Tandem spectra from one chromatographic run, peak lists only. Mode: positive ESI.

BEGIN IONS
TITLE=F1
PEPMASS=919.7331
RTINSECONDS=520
261.133 36
319.224 54
600.502 31
789.966 51
917.686 100
919.740 88
END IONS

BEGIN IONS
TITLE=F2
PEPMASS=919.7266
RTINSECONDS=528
637.496 48
916.667 46
917.675 100
917.728 83
END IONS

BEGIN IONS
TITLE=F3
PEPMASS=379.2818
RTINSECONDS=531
157.101 5
159.116 5
163.157 5
251.178 6
377.303 12
379.280 100
END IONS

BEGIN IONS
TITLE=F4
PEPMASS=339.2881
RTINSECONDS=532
95.080 8
107.081 13
111.121 5
139.113 4
151.144 5
265.254 7
339.290 100
END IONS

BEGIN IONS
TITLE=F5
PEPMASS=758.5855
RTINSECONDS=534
184.072 14
325.212 8
391.288 9
429.305 10
480.343 9
671.514 49
672.492 30
672.530 24
673.543 11
684.531 16
684.556 18
685.548 12
754.553 10
758.581 100
END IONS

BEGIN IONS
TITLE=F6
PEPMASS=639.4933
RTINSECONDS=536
525.108 6
525.179 5
581.211 8
582.223 5
582.263 9
637.247 11
637.298 19
639.499 100
END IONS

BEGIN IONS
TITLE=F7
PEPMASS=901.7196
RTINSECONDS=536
263.238 5
279.233 8
599.494 10
599.535 6
601.515 7
621.442 8
621.491 11
622.479 8
897.658 8
897.733 10
898.667 7
898.719 15
899.706 6
901.722 100
END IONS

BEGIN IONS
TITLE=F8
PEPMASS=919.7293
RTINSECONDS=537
95.086 25
317.214 25
319.222 43
619.498 17
637.479 42
639.497 40
640.506 18
790.003 21
915.624 21
916.714 23
916.766 30
917.661 100
917.725 81
919.738 84
END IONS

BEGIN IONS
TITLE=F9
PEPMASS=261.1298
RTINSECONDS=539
219.946 5
261.129 100
END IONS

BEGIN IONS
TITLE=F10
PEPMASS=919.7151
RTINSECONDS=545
317.194 26
317.221 24
321.241 34
603.531 24
617.459 29
619.551 49
638.452 24
639.490 33
640.523 41
916.722 34
917.703 100
END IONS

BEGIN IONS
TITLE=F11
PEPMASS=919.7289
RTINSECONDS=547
246.208 29
601.457 38
601.507 41
602.527 43
641.481 35
789.921 60
789.968 40
790.999 35
916.607 47
916.711 32
917.708 100
919.728 88
END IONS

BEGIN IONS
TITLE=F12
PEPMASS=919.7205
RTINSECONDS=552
147.115 45
263.242 76
319.221 48
321.206 47
565.984 57
599.501 66
639.510 58
677.958 61
738.424 48
789.971 43
917.621 100
917.681 65
917.732 88
919.717 87
END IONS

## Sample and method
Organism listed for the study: Fungi
Instrument: maXis
Study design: A collection of fungal isolates from varied environments profiled by LC-MS on a maXis instrument for the GNPS platform.
Run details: method: maXis
Data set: Fungi Collection
Tags: Fungi
